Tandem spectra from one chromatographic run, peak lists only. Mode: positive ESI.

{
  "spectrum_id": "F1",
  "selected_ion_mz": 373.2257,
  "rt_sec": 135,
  "mz_array": [59.0616, 67.0561, 95.0871, 107.0897, 121.0985, 134.1005, 136.1184, 151.1447, 152.1470, 161.1365, 162.1315, 164.1509, 166.1694, 180.1841, 235.1532, 245.2279, 246.2274, 263.2372, 264.2421, 295.1919, 302.3017, 338.2750, 338.3080, 355.2205, 355.2453, 356.1051, 356.2887, 356.3156],
  "intensity_array": [6, 3, 6, 4, 8, 5, 8, 5, 5, 4, 5, 5, 5, 6, 4, 4, 38, 18, 55, 100, 10, 44, 17, 24, 7, 7, 76, 7]
}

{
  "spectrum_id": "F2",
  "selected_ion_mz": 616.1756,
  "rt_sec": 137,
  "mz_array": [281.2449, 337.2448, 338.2400, 498.1604, 557.1667, 581.4372, 614.2498, 616.1751],
  "intensity_array": [1, 1, 1, 1, 11, 1, 1, 100]
}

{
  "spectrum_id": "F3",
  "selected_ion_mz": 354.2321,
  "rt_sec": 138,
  "mz_array": [59.0641, 74.0927, 103.0747, 175.1387, 295.0890, 295.1949, 313.2034, 319.3013, 322.2881, 336.2155, 336.3230, 337.2230, 354.2285],
  "intensity_array": [5, 3, 3, 9, 2, 100, 2, 11, 2, 21, 14, 5, 26]
}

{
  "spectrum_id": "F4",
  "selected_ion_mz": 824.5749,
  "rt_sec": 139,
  "mz_array": [465.2400, 487.2772, 487.3135, 524.3800, 546.3530, 568.3309, 720.2874, 824.5647],
  "intensity_array": [7, 10, 3, 2, 81, 4, 2, 100]
}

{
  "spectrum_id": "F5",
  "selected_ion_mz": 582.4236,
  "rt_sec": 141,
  "mz_array": [104.1076, 184.0735, 506.3615, 524.3710, 582.4249],
  "intensity_array": [2, 11, 8, 100, 14]
}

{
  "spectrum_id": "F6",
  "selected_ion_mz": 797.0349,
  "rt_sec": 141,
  "mz_array": [104.1080, 184.0739, 487.2812, 506.3654, 524.3675, 538.3848, 546.3518, 797.0386],
  "intensity_array": [3, 3, 13, 5, 74, 2, 100, 42]
}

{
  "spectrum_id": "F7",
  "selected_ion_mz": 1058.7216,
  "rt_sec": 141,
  "mz_array": [487.2793, 524.3688, 525.3794, 538.3881, 546.3522, 1047.7333, 1048.7428, 1055.3412, 1058.7212],
  "intensity_array": [1, 5, 1, 1, 3, 24, 1, 1, 100]
}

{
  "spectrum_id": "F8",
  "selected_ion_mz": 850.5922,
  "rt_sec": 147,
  "mz_array": [465.2362, 487.2791, 524.3661, 546.3507, 547.3657, 568.3340, 791.4341, 850.5869],
  "intensity_array": [11, 8, 1, 46, 1, 6, 1, 100]
}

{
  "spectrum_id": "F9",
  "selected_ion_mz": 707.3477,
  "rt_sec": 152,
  "mz_array": [71.0617, 317.1125, 371.0908, 429.2393, 625.4344, 625.4644, 637.2794, 637.3162, 645.1205, 647.1440, 647.3172, 647.3989, 654.3392, 656.2852, 656.7770, 656.8096, 659.2860, 672.1317],
  "intensity_array": [100, 13, 9, 70, 4, 7, 4, 19, 4, 4, 23, 4, 14, 4, 14, 4, 4, 15]
}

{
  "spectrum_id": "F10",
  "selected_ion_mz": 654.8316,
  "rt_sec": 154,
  "mz_array": [337.0241, 393.0860, 469.1152, 525.1797, 526.1817, 581.2419, 582.2468, 637.3041, 638.3086],
  "intensity_array": [5, 4, 3, 14, 3, 49, 13, 100, 43]
}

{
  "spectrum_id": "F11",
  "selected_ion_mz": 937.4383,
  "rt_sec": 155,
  "mz_array": [301.1409, 659.2857, 937.4382],
  "intensity_array": [36, 94, 100]
}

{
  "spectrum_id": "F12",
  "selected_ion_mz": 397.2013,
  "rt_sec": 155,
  "mz_array": [107.0870, 119.0294, 119.0845, 121.0668, 123.1145, 133.0651, 135.0777, 139.1149, 155.0276, 207.0975, 263.1252, 285.1685, 337.1902],
  "intensity_array": [5, 3, 100, 5, 5, 11, 5, 6, 29, 11, 64, 16, 19]
}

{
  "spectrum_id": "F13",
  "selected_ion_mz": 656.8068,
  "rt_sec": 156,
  "mz_array": [337.0214, 393.0923, 525.1807, 526.1761, 527.1884, 581.2430, 582.2434, 583.2479, 584.2509, 637.3053, 638.3112, 639.3124, 640.3167, 648.2974, 654.3298, 656.8099],
  "intensity_array": [2, 2, 8, 3, 8, 32, 11, 33, 3, 98, 3, 100, 11, 3, 15, 33]
}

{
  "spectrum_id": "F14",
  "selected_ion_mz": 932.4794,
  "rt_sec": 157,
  "mz_array": [279.1595, 581.2414, 637.3058, 654.3337, 932.4833],
  "intensity_array": [2, 10, 100, 64, 17]
}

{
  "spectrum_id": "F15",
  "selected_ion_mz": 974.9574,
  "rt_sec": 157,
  "mz_array": [581.2440, 637.3048, 638.3086, 639.3104, 640.3192, 654.3303, 655.3389, 659.2869, 660.2893, 966.4445, 974.9605],
  "intensity_array": [11, 100, 11, 7, 4, 23, 3, 72, 3, 4, 86]
}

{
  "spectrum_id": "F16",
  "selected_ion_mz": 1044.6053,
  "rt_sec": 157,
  "mz_array": [391.2829, 391.3391, 408.3706, 581.2468, 637.3070, 654.3327, 1044.6096],
  "intensity_array": [7, 3, 4, 9, 100, 52, 34]
}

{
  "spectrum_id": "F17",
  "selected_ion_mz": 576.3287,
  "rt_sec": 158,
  "mz_array": [119.0855, 133.0647, 149.0249, 184.0747, 206.0871, 263.1260, 279.2364, 280.1630, 280.2367, 390.3346, 397.2002, 403.3474, 404.3592, 404.3848, 411.1859, 424.3264, 426.3546, 462.3762, 465.0026, 476.3764, 516.3485, 522.4521, 531.2731, 540.4464, 558.3843, 558.4647, 559.4382, 576.3336],
  "intensity_array": [22, 6, 6, 9, 4, 13, 5, 6, 4, 7, 21, 7, 11, 4, 5, 5, 4, 12, 16, 7, 5, 5, 100, 11, 10, 72, 8, 96]
}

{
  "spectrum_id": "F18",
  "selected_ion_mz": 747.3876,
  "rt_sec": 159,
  "mz_array": [111.0548, 111.0923, 656.7753, 687.3531, 687.4568, 711.4106, 747.3915],
  "intensity_array": [2, 50, 3, 5, 5, 4, 100]
}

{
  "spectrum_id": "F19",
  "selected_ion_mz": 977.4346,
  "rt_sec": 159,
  "mz_array": [637.3225, 659.2845, 660.2993, 974.3188, 977.4310],
  "intensity_array": [3, 80, 5, 2, 100]
}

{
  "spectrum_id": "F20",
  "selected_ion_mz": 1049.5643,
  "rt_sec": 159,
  "mz_array": [413.2667, 413.3245, 659.2868, 1049.5623],
  "intensity_array": [47, 9, 43, 100]
}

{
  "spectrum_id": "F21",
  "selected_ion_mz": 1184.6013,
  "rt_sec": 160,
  "mz_array": [119.0861, 397.2009, 411.1793, 531.2740, 548.3003, 637.3018, 654.3297, 1184.6003],
  "intensity_array": [2, 4, 3, 100, 9, 15, 7, 67]
}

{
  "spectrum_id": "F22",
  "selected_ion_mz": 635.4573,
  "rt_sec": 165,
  "mz_array": [59.0627, 353.2050, 355.2147, 532.2762, 553.2514, 617.4307, 618.4304, 633.4424, 635.4608],
  "intensity_array": [2, 1, 5, 1, 3, 1, 1, 1, 100]
}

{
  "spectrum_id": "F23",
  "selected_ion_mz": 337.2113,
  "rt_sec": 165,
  "mz_array": [59.0623, 279.0891, 337.2124],
  "intensity_array": [100, 5, 60]
}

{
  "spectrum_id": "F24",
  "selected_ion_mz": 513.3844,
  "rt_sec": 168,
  "mz_array": [73.0655, 89.0609, 117.0928, 133.0827, 133.0933, 147.1120, 177.1077, 221.1296, 221.1443, 223.1733, 281.0521, 313.3105, 384.2267, 392.7511, 401.9934, 453.1852, 453.2257, 457.1509, 460.3795, 468.2672, 468.2964, 496.3627, 503.2956, 504.8386, 504.8740, 505.3651, 511.7708, 513.3868],
  "intensity_array": [1, 2, 2, 7, 1, 1, 3, 1, 1, 2, 1, 2, 4, 1, 2, 2, 2, 3, 2, 2, 5, 4, 2, 2, 28, 2, 3, 100]
}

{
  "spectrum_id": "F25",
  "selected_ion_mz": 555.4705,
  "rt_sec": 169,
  "mz_array": [59.0634, 73.0483, 207.0301, 208.0362, 223.0639, 224.0640, 266.9979, 268.0004, 281.0506, 282.0524, 297.0837, 298.0769, 298.0911, 327.2112, 340.0429, 341.0163, 342.0211, 355.0693, 356.0698, 371.1039, 372.1021, 430.0945, 446.1195, 520.1427, 538.1536, 539.2652, 555.4725],
  "intensity_array": [11, 3, 10, 6, 18, 13, 13, 14, 13, 18, 4, 2, 2, 2, 2, 3, 3, 25, 65, 34, 95, 3, 4, 7, 12, 3, 100]
}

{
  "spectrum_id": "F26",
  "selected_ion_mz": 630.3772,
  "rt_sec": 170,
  "mz_array": [100.1133, 119.0863, 133.0640, 237.1724, 253.1539, 263.1398, 281.0509, 307.1271, 372.0991, 397.2014, 411.1900, 510.2892, 518.9721, 526.2665, 527.2322, 527.2563, 531.0232, 531.2780, 532.3575, 548.3218, 567.3926, 571.3195, 595.4232, 595.4473, 598.4570, 612.3940, 613.4248, 630.3720],
  "intensity_array": [15, 7, 3, 5, 2, 2, 2, 2, 2, 9, 4, 4, 2, 5, 3, 6, 3, 45, 3, 3, 3, 3, 6, 3, 2, 5, 4, 100]
}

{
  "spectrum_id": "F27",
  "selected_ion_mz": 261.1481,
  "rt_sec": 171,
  "mz_array": [98.9734, 99.9774, 140.0001, 141.0057, 144.9307, 158.9951, 159.0272, 159.0375, 159.9966, 160.0126, 160.0376, 201.0546, 201.0665],
  "intensity_array": [100, 31, 28, 31, 4, 20, 26, 4, 4, 9, 17, 15, 10]
}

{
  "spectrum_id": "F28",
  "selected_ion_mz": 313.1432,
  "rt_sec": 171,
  "mz_array": [59.0625, 65.0430, 83.0856, 91.0558, 121.0287, 149.0232, 205.0871, 239.0673, 263.2424, 271.9350, 281.2417, 295.2612, 295.3085, 296.1956, 313.1466],
  "intensity_array": [4, 3, 4, 64, 4, 100, 32, 5, 3, 7, 10, 3, 2, 3, 71]
}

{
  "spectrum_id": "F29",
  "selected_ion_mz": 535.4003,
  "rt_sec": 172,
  "mz_array": [57.0762, 73.0493, 87.0438, 89.0584, 133.0870, 177.1121, 221.1361, 221.1503, 238.1844, 313.3196, 414.7665, 482.3894, 499.4272, 499.4588, 503.2986, 517.4148, 517.4700, 518.2618, 518.4199, 526.8864, 533.6985, 535.3949],
  "intensity_array": [1, 1, 1, 3, 5, 4, 4, 3, 4, 1, 6, 2, 2, 1, 2, 2, 5, 2, 12, 27, 2, 100]
}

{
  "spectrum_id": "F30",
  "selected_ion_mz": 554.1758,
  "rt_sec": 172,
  "mz_array": [207.0319, 223.0638, 266.9989, 281.0511, 297.0840, 341.0184, 355.0705, 371.1015, 429.0902, 445.1235, 519.1404, 537.1517, 554.1765],
  "intensity_array": [9, 29, 19, 22, 6, 3, 70, 100, 2, 3, 6, 12, 30]
}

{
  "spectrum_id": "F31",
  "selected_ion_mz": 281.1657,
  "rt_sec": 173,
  "mz_array": [121.0268, 122.0321, 123.0368, 149.0225, 150.0252, 151.0276, 205.0825, 206.0909, 207.0901, 235.2401, 248.9861, 265.0218, 281.1640],
  "intensity_array": [4, 5, 2, 59, 84, 100, 3, 8, 21, 3, 4, 4, 28]
}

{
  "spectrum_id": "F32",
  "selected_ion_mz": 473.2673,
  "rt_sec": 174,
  "mz_array": [59.0621, 88.1152, 413.2632, 414.2687, 420.3908, 456.3575, 456.3982, 473.2628],
  "intensity_array": [13, 2, 19, 4, 1, 4, 2, 100]
}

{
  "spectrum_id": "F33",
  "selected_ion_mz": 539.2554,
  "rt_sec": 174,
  "mz_array": [107.0493, 131.0457, 131.0835, 144.0583, 145.0643, 147.0826, 159.0797, 175.0141, 184.0700, 185.0745, 223.1701, 231.0808, 253.1208, 261.1106, 266.9976, 268.9922, 357.0673, 371.0989, 372.0889, 373.1006, 483.1975, 483.2228, 504.4244, 521.3751, 521.3990, 522.4145, 522.4411, 539.2518],
  "intensity_array": [2, 2, 2, 1, 2, 3, 17, 5, 6, 2, 2, 6, 3, 3, 3, 1, 7, 3, 2, 7, 11, 1, 3, 3, 2, 4, 3, 100]
}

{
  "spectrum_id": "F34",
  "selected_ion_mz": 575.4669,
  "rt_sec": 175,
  "mz_array": [149.0211, 205.0851, 206.0849, 223.0566, 271.2144, 277.2221, 279.1093, 279.1602, 279.2283, 280.1718, 291.2361, 305.2426, 321.0336, 335.1752, 377.0930, 389.3383, 417.3664, 431.3437, 433.1546, 433.3132, 433.3366, 439.3568, 461.3460, 475.3653, 515.3403, 539.4528, 557.4559, 575.4673],
  "intensity_array": [6, 4, 2, 2, 2, 2, 3, 10, 2, 3, 4, 2, 2, 4, 5, 3, 2, 2, 24, 3, 5, 2, 2, 3, 2, 9, 37, 100]
}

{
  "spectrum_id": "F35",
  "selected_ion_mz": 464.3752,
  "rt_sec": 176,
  "mz_array": [74.0975, 102.1282, 125.0019, 149.0258, 181.0470, 184.0697, 207.0328, 223.0600, 223.0723, 223.1698, 301.1418, 324.9791, 341.0023, 341.0251, 341.0460, 343.0141, 404.2415, 411.3312, 429.0772, 429.1013, 429.3516, 446.3778, 447.0920, 447.1311, 447.3340, 447.3549, 464.3795],
  "intensity_array": [34, 1, 3, 1, 1, 9, 4, 11, 3, 2, 2, 2, 4, 2, 2, 2, 1, 6, 14, 6, 3, 4, 15, 3, 3, 12, 100]
}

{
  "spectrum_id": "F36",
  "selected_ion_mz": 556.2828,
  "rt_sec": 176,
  "mz_array": [73.0480, 207.0309, 208.0331, 209.0296, 223.0624, 224.0643, 225.0577, 266.9974, 267.9985, 268.9943, 281.0505, 282.0513, 283.0483, 297.0811, 299.0817, 343.0203, 355.0686, 356.0699, 357.0680, 371.1013, 372.1002, 373.0996, 431.0878, 447.1142, 505.1095, 521.1365, 539.1479, 539.2548],
  "intensity_array": [3, 6, 3, 6, 19, 7, 15, 12, 4, 15, 11, 5, 16, 3, 5, 3, 24, 18, 68, 36, 31, 100, 2, 3, 2, 8, 17, 11]
}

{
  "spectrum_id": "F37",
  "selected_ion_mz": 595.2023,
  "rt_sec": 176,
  "mz_array": [59.0626, 164.9271, 279.2418, 281.2431, 297.2479, 317.1147, 317.2060, 375.3346, 383.3228, 389.2871, 391.3421, 405.3785, 449.3605, 450.3706, 524.4556, 542.4364, 542.4608, 542.4783, 559.4684, 560.4743, 577.4796, 578.4780, 593.3148, 595.1995],
  "intensity_array": [18, 1, 1, 1, 1, 3, 1, 1, 1, 1, 1, 2, 1, 1, 1, 1, 2, 1, 3, 11, 5, 7, 1, 100]
}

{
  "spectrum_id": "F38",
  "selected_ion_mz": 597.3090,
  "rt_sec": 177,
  "mz_array": [59.0625, 185.1183, 263.2378, 279.2296, 281.2471, 299.2557, 317.2679, 319.2137, 319.2299, 455.1380, 526.4771, 537.2952, 543.4753, 544.4853, 561.4834, 562.4899, 579.4230, 579.4934, 580.4886, 580.5155, 597.3094],
  "intensity_array": [32, 2, 3, 2, 13, 4, 9, 2, 2, 11, 3, 3, 2, 6, 10, 30, 3, 22, 7, 4, 100]
}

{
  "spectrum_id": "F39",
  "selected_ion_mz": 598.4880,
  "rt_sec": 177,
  "mz_array": [59.0623, 281.2482, 282.2475, 300.2705, 317.2701, 318.2092, 318.2709, 343.3331, 358.2926, 371.0987, 456.1371, 478.3439, 527.4752, 545.4707, 545.4987, 562.4798, 562.5043, 563.1437, 563.1695, 563.4746, 563.4976, 580.4327, 580.4633, 580.5021, 581.4617, 581.4976, 581.5207, 596.5474],
  "intensity_array": [59, 28, 26, 17, 13, 11, 12, 11, 23, 15, 29, 29, 59, 31, 96, 26, 12, 11, 11, 19, 86, 12, 18, 100, 49, 52, 15, 20]
}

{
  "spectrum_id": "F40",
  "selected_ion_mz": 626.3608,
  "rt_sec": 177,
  "mz_array": [88.1122, 167.0675, 219.1768, 279.2318, 309.2303, 311.2191, 346.2567, 348.3315, 433.3661, 495.3487, 520.8589, 525.3363, 527.4700, 545.4610, 559.4702, 566.3447, 567.2524, 573.4377, 573.4731, 590.5214, 591.4755, 591.4899, 591.5187, 609.2451, 609.3823, 609.4081, 609.4824, 626.3677],
  "intensity_array": [13, 4, 2, 3, 1, 3, 2, 4, 33, 1, 1, 1, 3, 3, 4, 4, 1, 1, 4, 2, 2, 3, 3, 1, 11, 11, 6, 100]
}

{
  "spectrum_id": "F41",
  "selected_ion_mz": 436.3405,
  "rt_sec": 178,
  "mz_array": [149.0230, 167.0336, 217.0614, 261.0309, 261.0479, 265.1526, 279.1652, 285.2527, 335.2328, 377.1151, 377.1386, 383.3267, 391.2865, 395.0922, 401.3469, 418.3272, 419.3107, 419.3506, 419.3671, 436.3382],
  "intensity_array": [35, 13, 4, 3, 4, 4, 6, 2, 11, 9, 7, 5, 63, 4, 16, 5, 10, 6, 10, 100]
}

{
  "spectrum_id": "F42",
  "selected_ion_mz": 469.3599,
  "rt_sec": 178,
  "mz_array": [59.0631, 83.0901, 88.1131, 89.0604, 109.1035, 117.0935, 133.0853, 177.1108, 199.1246, 221.1365, 250.2624, 309.2014, 340.2162, 340.2303, 381.3700, 401.3166, 406.3800, 416.3655, 433.3576, 434.3569, 434.3777, 451.4268, 452.3382, 452.3719, 452.3974, 460.8457, 467.8586, 469.3595],
  "intensity_array": [3, 3, 3, 2, 2, 3, 11, 10, 4, 4, 6, 7, 12, 3, 2, 4, 30, 32, 2, 16, 21, 5, 4, 3, 6, 54, 17, 100]
}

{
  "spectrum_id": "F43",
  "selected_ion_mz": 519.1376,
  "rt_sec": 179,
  "mz_array": [59.0646, 87.0591, 129.1042, 147.0643, 159.0629, 207.0334, 221.0848, 239.1691, 248.9958, 281.0514, 295.2228, 303.2352, 326.9651, 341.0130, 382.3091, 413.2487, 413.2608, 415.0448, 459.3904, 460.2469, 484.3838, 503.1001, 503.1180, 519.1357],
  "intensity_array": [2, 2, 17, 17, 7, 4, 6, 18, 5, 88, 5, 23, 23, 4, 6, 4, 12, 4, 8, 8, 6, 36, 24, 100]
}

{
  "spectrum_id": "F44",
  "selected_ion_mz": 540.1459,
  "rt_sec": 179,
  "mz_array": [189.1700, 191.1076, 225.0627, 225.1685, 237.1828, 251.1958, 251.2368, 253.1130, 262.1607, 267.9940, 358.0595, 358.0784, 374.0920, 374.1120, 400.9858, 427.3918, 451.3938, 459.4099, 469.3971, 487.4160, 487.4378, 505.0867, 505.1597, 505.4235, 522.4464, 523.4013, 523.4346, 523.4702],
  "intensity_array": [4, 15, 9, 5, 9, 17, 4, 8, 4, 5, 5, 6, 29, 13, 13, 5, 10, 10, 53, 34, 14, 11, 5, 100, 4, 19, 51, 4]
}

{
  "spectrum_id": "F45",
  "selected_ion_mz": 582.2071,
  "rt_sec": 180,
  "mz_array": [59.0616, 88.1198, 125.1010, 177.1238, 177.1369, 302.1369, 304.1481, 341.0143, 371.0960, 522.2286, 524.3648, 524.3967, 547.4569, 564.5041, 565.4485, 582.2049],
  "intensity_array": [3, 7, 4, 3, 3, 16, 1, 1, 28, 2, 26, 4, 7, 2, 11, 100]
}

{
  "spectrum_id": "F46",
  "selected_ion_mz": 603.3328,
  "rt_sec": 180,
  "mz_array": [59.0627, 228.9988, 305.2621, 323.2778, 435.1700, 543.3608, 543.3858, 545.2610, 545.2740, 545.2834, 545.2971, 585.4893, 585.5038, 586.2502, 601.5839, 603.3303],
  "intensity_array": [5, 3, 1, 18, 10, 1, 3, 1, 1, 2, 1, 1, 1, 1, 1, 100]
}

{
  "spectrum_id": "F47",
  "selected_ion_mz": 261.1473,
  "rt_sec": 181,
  "mz_array": [98.9753, 99.9774, 99.9865, 141.0034, 159.0383, 201.0664, 261.1498],
  "intensity_array": [100, 15, 10, 36, 19, 14, 20]
}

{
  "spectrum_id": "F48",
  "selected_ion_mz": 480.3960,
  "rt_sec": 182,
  "mz_array": [88.1127, 89.0667, 89.1154, 90.0953, 121.1029, 147.1193, 167.9916, 267.0009, 297.0817, 297.2252, 338.1827, 339.2893, 399.3689, 403.3700, 417.3578, 417.3846, 421.3480, 427.3438, 427.3577, 439.3185, 444.0005, 445.3235, 445.3645, 462.2438, 463.3777, 463.3963, 478.8683, 480.4001],
  "intensity_array": [47, 3, 16, 2, 3, 2, 16, 3, 2, 2, 2, 4, 2, 2, 10, 2, 2, 4, 4, 14, 3, 4, 30, 12, 9, 7, 5, 100]
}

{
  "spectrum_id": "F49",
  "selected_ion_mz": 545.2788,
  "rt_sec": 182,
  "mz_array": [144.9402, 183.0414, 229.0025, 295.2205, 321.2358, 379.1033, 435.1700, 545.2761],
  "intensity_array": [2, 12, 26, 3, 4, 10, 100, 50]
}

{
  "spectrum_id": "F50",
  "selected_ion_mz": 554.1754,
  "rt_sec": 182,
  "mz_array": [207.0336, 223.0630, 266.9983, 281.0498, 297.0811, 341.0212, 355.0680, 371.1006, 429.0757, 445.1257, 519.1259, 519.1418, 537.1508, 554.1754],
  "intensity_array": [8, 22, 16, 19, 4, 4, 67, 100, 2, 3, 3, 3, 10, 34]
}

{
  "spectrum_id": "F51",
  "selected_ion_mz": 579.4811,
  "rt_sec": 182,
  "mz_array": [301.1411, 543.4645, 543.4892, 561.4850],
  "intensity_array": [100, 3, 2, 16]
}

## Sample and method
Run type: pooled QC
Method: reversed-phase LC-MS positive mode QTOF
Data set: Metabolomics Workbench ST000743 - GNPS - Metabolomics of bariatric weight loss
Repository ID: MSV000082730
